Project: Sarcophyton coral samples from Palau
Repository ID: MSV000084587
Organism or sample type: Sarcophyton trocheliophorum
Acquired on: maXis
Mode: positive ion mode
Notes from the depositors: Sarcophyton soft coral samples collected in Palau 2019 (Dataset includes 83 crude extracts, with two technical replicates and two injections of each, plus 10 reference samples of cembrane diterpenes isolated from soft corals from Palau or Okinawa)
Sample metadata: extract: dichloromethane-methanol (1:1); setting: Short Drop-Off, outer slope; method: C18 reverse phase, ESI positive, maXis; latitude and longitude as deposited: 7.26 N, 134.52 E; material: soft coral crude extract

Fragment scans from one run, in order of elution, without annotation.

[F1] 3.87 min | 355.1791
355.1779	999
177.0683	77
353.1627	65
135.0550	64
121.0742	57
197.0774	41
311.1512	40
91.0234	40
162.0797	39
157.0757	38
199.1304	37
339.1830	35
163.1111	34
131.0608	33
143.0615	32
95.0541	32
201.0690	31
95.0202	30
145.0759	29
179.0650	29
187.0522	28
159.0546	28
325.1289	28
161.0732	27
257.1092	27
316.2108	26
123.0527	26
195.0976	26
196.0711	25
205.0004	25
210.9780	25
90.9475	24
171.0979	24
163.0479	23
220.0878	23
239.1215	23

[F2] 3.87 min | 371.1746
325.1302	999
326.1348	193
339.1464	183
311.1501	121
188.0246	106
371.1751	73
353.1640	67
227.0891	34
313.1294	32
203.1233	27
255.0847	27
327.1396	26
340.1526	21

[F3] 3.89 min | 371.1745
325.1304	999
326.1344	180
339.1470	178
311.1502	117
188.0248	109
353.1635	64
340.1495	47
371.1779	44
313.1286	28
327.1371	25

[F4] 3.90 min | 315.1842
163.0523	999
177.0695	457
105.0399	362
145.0769	340
171.0953	328
107.0560	322
133.0754	283
119.0574	280
157.0775	279
135.0544	255
131.0596	248
93.0380	218
143.0602	202
199.0932	195
189.0715	189
161.0738	185
169.0795	178
121.0732	174
175.0540	165
159.0943	160
149.0715	157
147.0564	155
159.0573	155
211.1299	148
156.0695	145
239.1276	138
91.0226	137
183.0961	134
173.0747	132
95.0545	130
185.1111	130
173.1113	129
121.0369	129
195.0968	124
209.1140	121
187.0909	117

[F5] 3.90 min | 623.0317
623.0318	999
540.0042	803
477.9861	298
558.0144	253
475.9898	151
455.9822	150
393.9636	143
413.9706	96
415.9669	91
541.0063	86
331.9438	85
351.9518	55
457.9801	43
478.9849	37
289.9313	35

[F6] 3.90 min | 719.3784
371.1737	999
325.1306	497
355.1796	300
353.1647	264
372.1786	206
373.1886	153
188.0241	152
311.1519	118
387.2091	109
326.1329	108
357.1960	108
359.2114	89
369.1559	75
354.1723	74
387.1706	74
356.1863	53
400.2404	52
341.1947	48
370.1602	46
385.1934	44
388.2110	42
374.1948	41
401.2230	41
389.2590	39
339.1460	38
297.1320	37
403.2019	35
227.0868	35
339.1848	35
358.2002	35
717.3627	34
399.2090	32
357.1589	29
403.1691	29
315.1814	26
388.1747	24

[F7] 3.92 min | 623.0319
623.0317	999
540.0040	846
477.9858	310
558.0145	279
393.9631	186
475.9891	179
455.9827	172
413.9704	119
415.9654	100
331.9438	99
541.0080	94
351.9507	75
457.9778	56
289.9299	52
478.9833	50
290.9148	37
353.9476	37
373.9560	36
333.9386	36
269.9227	35
287.9348	35

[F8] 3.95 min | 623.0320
623.0320	999
540.0040	855
477.9859	331
558.0151	280
475.9900	192
455.9830	173
393.9632	172
413.9704	129
415.9665	126
331.9440	110
541.0067	97
351.9512	81
289.9307	56
457.9803	52
353.9466	43
269.9231	41
290.9148	37
352.9353	36
373.9560	36

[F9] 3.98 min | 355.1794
355.1785	999
353.1637	83
159.0918	70
121.0363	53
147.0535	51
157.0817	44
299.1531	41
225.0235	40
145.0748	37
167.0017	36
148.0599	35
115.0264	35
155.0619	35
339.1776	35
143.0597	34
149.0739	34
188.8963	34
199.1321	34
327.1858	34
90.9432	34
97.0335	34
98.9431	34
123.0542	33
196.9637	33
281.1325	33
322.3817	32

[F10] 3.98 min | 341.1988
341.2003	999
339.1827	305
95.0164	107
145.0755	85
81.0341	78
105.0370	77
121.0713	70
93.0359	69
140.9975	60
157.0789	59
215.0873	50
193.0662	48
283.1919	46
109.0708	45
285.2061	44
133.0739	44
255.0264	44
135.0924	43
107.0540	42
130.0225	41
160.8991	41
149.1094	41
175.1228	41
110.0310	39
206.0881	39

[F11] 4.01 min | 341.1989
341.1992	999
339.1831	416
123.0512	148
107.0576	101
265.1034	100
159.0951	89
93.0386	87
183.0946	84
185.1165	80
285.1966	74
145.0747	71
155.0587	71
212.1411	71
211.1288	67
95.0182	65
84.9289	59
171.0936	56
133.0823	53
183.0089	53

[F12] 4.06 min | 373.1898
373.1900	999
371.1725	73
327.1481	69
371.2112	64
355.1753	61
329.1598	60
302.1762	59
270.9046	53
107.0580	50
149.0349	49
325.1295	49
213.0760	44
331.9415	44
249.0964	43
181.0767	42
341.1662	42
276.9669	40
119.0595	38
357.1921	37
161.0731	36
171.0927	36
173.0743	36
205.0637	34
265.9300	33
345.1841	33
241.1065	32

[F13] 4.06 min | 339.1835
339.1848	999
157.0786	165
145.0769	128
144.0630	127
173.0743	116
105.0404	115
185.1119	114
161.0723	103
99.0126	102
108.0598	100
147.0911	100
95.0531	98
337.1631	98
106.0463	96
169.0785	92
236.9172	88
230.1417	86
115.0249	84
137.0708	84
162.1201	84
131.0578	81
121.0702	80
173.1113	80
177.1022	77
247.0307	73

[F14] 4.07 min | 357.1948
357.1960	999
355.1783	241
355.2179	105
105.0396	55
123.0948	40
175.0882	40
169.0797	35
341.1992	34
159.0919	33
199.0974	32
81.0342	31
121.0316	29
183.0950	28
221.1134	27
225.0674	24
263.1684	24
133.0754	24
329.1927	24
194.0837	23
202.0888	23
206.0866	23
147.0925	23
312.8994	23
138.9808	22
161.1034	22
189.0788	22

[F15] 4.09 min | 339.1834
339.1823	999
133.0741	198
157.0795	176
119.0578	155
105.0407	135
135.0580	130
159.0925	123
189.1064	118
175.0867	111
149.0729	103
91.0229	100
109.0351	100
187.1290	100
107.0549	87
169.0781	87
183.0942	87
197.0305	85
147.0952	84
124.0194	83
111.0512	80
93.0355	75
151.0851	70
277.1444	70
280.9274	70

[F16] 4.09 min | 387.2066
387.2065	999
285.1695	499
124.9938	201
286.1737	116
385.2227	23
107.0572	19
355.1792	17
287.1794	17
105.0416	16
314.2009	13
129.0428	13
143.0097	12
131.0586	11
231.0063	11
253.0540	11
327.1863	11
341.1759	11
329.1632	10

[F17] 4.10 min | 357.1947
357.1939	999
355.1755	581
159.0959	183
355.2151	170
339.1875	103
145.0747	101
147.0593	89
311.1537	87
189.1090	83
187.1264	82
327.1890	76
199.1293	72
325.1684	70
301.2117	62
107.0548	59
137.0296	59
105.0384	57
168.0677	57
163.0877	54
187.0873	51
231.1248	51
143.0590	51
210.1216	51
267.0689	51
315.1884	51
119.0565	50
123.0542	50
151.0541	50
175.0904	50
340.2124	49
121.0412	46
124.9595	46
133.0752	46
248.0863	46
293.1166	45
110.0726	45

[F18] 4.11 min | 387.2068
387.2065	999
285.1686	565
124.9946	156
286.1731	48
385.2221	31
385.1905	25
107.0554	17
287.1733	17
305.1580	16
109.0372	15
151.0872	13
161.0717	12

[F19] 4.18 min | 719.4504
371.2107	999
372.2148	180
373.1920	108
359.2119	89
357.1916	82
373.2226	69
355.1799	64
387.2036	49
389.1892	41
385.1932	39
353.1599	37
327.1450	37
341.1979	36
358.1967	35
369.1572	35
389.2161	34
360.2137	28
400.2366	27
375.2013	25
374.2286	24
374.1959	23
369.1939	23
401.2224	21

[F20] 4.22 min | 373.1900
355.1789	999
327.1461	500
373.1881	354
271.1544	250
356.1834	194
371.1749	175
371.2110	174
341.1618	150
257.1374	111
173.0724	89
328.1472	83
259.1134	68
243.1212	67
275.1154	63
287.1507	61
357.1646	59
175.0909	58
353.9568	57
147.0570	55
100.9400	52
189.0670	52
272.1616	51
58.9224	50
159.0603	50
133.0757	48
247.9141	48
135.0878	47
326.1744	46
95.0547	45
311.1556	45
157.0774	44
177.0308	43
169.0773	43
325.1699	42
273.1302	42
145.0404	42

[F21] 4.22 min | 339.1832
339.1813	999
145.0742	238
131.0597	170
81.0363	164
129.0426	161
95.0538	131
123.0556	120
125.0310	119
147.0934	114
159.0592	114
109.0721	108
137.0352	108
199.0793	107
137.0701	105
159.0946	105
207.0175	103
163.0862	102
187.1262	102
173.1080	98
160.0624	97
182.0302	93
211.1302	91
95.0272	87
143.0590	87
182.0810	86
195.0963	86
201.0560	86
123.0891	85
212.1043	85
225.0635	83
121.0379	82
280.9265	82
135.0513	81
337.2216	81
149.1075	80
139.0861	78

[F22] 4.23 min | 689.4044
373.1906	999
357.1929	876
355.1782	827
689.4047	373
327.1463	237
358.1973	231
359.2075	215
374.1911	210
371.2050	193
356.1822	190
339.1830	180
341.2009	180
271.1507	113
341.1637	113
385.1910	75
340.1930	62
343.2150	53
372.1801	51
687.3809	51
257.1370	48
353.2029	40
375.1863	39
622.0394	39
342.2011	39
387.2048	38
328.1498	36
243.1174	34
372.2175	33
661.4080	30
259.1168	30
345.2289	28
353.1642	28
369.1927	27
389.2220	25
187.0878	24
229.1279	24

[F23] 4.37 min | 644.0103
327.1805	999
644.0112	517
327.2181	494
325.2048	487
341.1996	445
343.2151	332
328.1876	170
342.2035	165
602.0184	155
329.1989	148
326.2071	135
328.2229	132
355.1786	122
622.0245	111
359.1650	89
345.2346	79
641.3926	71
339.1779	70
501.4774	70
518.0022	69
456.1142	68
248.0560	67
267.1470	67
295.1037	65
502.4901	65
253.0996	61
309.1069	60
641.3112	60
187.1289	55
371.2129	55

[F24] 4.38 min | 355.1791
355.1784	999
130.9740	86
257.1382	83
315.1561	59
93.0375	56
188.0561	55
325.1698	54
157.0748	53
159.0915	48
131.0607	45
81.0369	44
147.0592	43
156.0114	43
353.1652	41
147.0114	40
158.9735	38
311.0567	38
293.0394	37
227.0110	35
166.9975	33
339.1912	32
340.1917	31
105.0404	31
201.1023	31
215.0915	30
107.0562	30
119.0594	30
98.9441	28
258.1093	28
209.0246	27
149.1069	26
171.0914	26
180.9132	26
331.1022	26
133.0130	26
191.0154	25

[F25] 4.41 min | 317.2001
105.0403	999
119.0577	994
159.0932	964
145.0758	960
133.0746	944
157.0774	906
163.0527	871
171.0951	850
161.0733	833
131.0589	817
107.0555	771
177.0703	731
143.0595	714
135.0548	709
93.0380	672
149.0716	615
147.0916	613
121.0733	606
169.0779	493
175.0898	492
147.0566	483
211.1296	478
109.0350	476
183.0967	472
91.0223	450
117.0412	436
197.1127	422
173.0745	398
159.0582	383
81.0370	383
155.0615	382
199.1279	380
189.1085	355
95.0546	346
185.1138	332
209.1141	328

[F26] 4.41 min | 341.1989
341.1978	999
339.1829	282
133.0742	135
159.0561	100
147.0917	97
105.0392	88
107.0551	87
171.0952	87
173.1113	78
145.0804	76
211.1317	72
161.1099	67
187.0939	62
189.1074	62
159.0941	61
175.0902	59
285.2133	57
143.0583	57
157.0816	55
325.1919	54
188.0728	52
191.0854	52
197.0143	51
177.1000	49
173.0646	49

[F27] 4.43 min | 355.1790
355.1792	999
255.1215	49
148.0616	47
119.0571	34
197.1086	30
168.0677	30
133.0759	29
171.0964	28
135.0903	27
157.0764	26
325.1652	23
339.1841	23
131.0583	23
272.1201	22
242.1466	22
206.9102	20
173.0773	20
175.0924	20
79.0228	19
98.9451	18
237.0610	18
219.0040	18
331.1730	18
187.1221	18
151.0458	18
164.0944	18
195.1131	18
95.0186	17
130.9760	17
93.0375	17
97.0312	17
297.1747	17
299.1180	17
273.1335	16
158.9078	16
149.0745	16

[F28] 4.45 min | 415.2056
119.0575	999
135.0529	110
339.1831	110
353.1753	81
355.1767	75
295.1740	69
133.0378	60
235.0433	58
120.0595	56
173.1120	54
323.1811	50
341.1619	49
105.0434	48
187.0868	48
276.1229	47
186.0819	44
136.0557	43
159.0956	43
373.2166	43
223.0158	42
205.0283	42
359.1824	42
357.1928	41
371.1422	41
107.0563	39
232.9464	39
373.1586	39

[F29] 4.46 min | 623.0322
623.0321	999
540.0045	813
477.9858	295
558.0158	255
475.9895	199
393.9634	176
455.9828	150
415.9659	129
413.9716	113
331.9446	93
541.0074	80
351.9508	61
289.9309	56
457.9797	53
353.9464	37
395.9598	35

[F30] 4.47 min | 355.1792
355.1788	999
119.0575	134
79.0189	130
159.0950	109
339.1822	99
353.1616	91
327.1841	83
169.0776	79
147.0919	72
133.0427	71
109.0721	68
276.8802	65
130.9787	64
253.1378	64
230.1203	63
330.9081	60
105.0401	60
347.8502	59
173.1080	58
175.0919	57
173.0721	56
133.0739	55
107.0575	53
301.2019	53
121.0751	52
226.1179	52
182.1172	52
259.0568	52
315.2071	52
295.0027	50
123.0521	50
180.9967	48
205.1383	46
267.0775	46
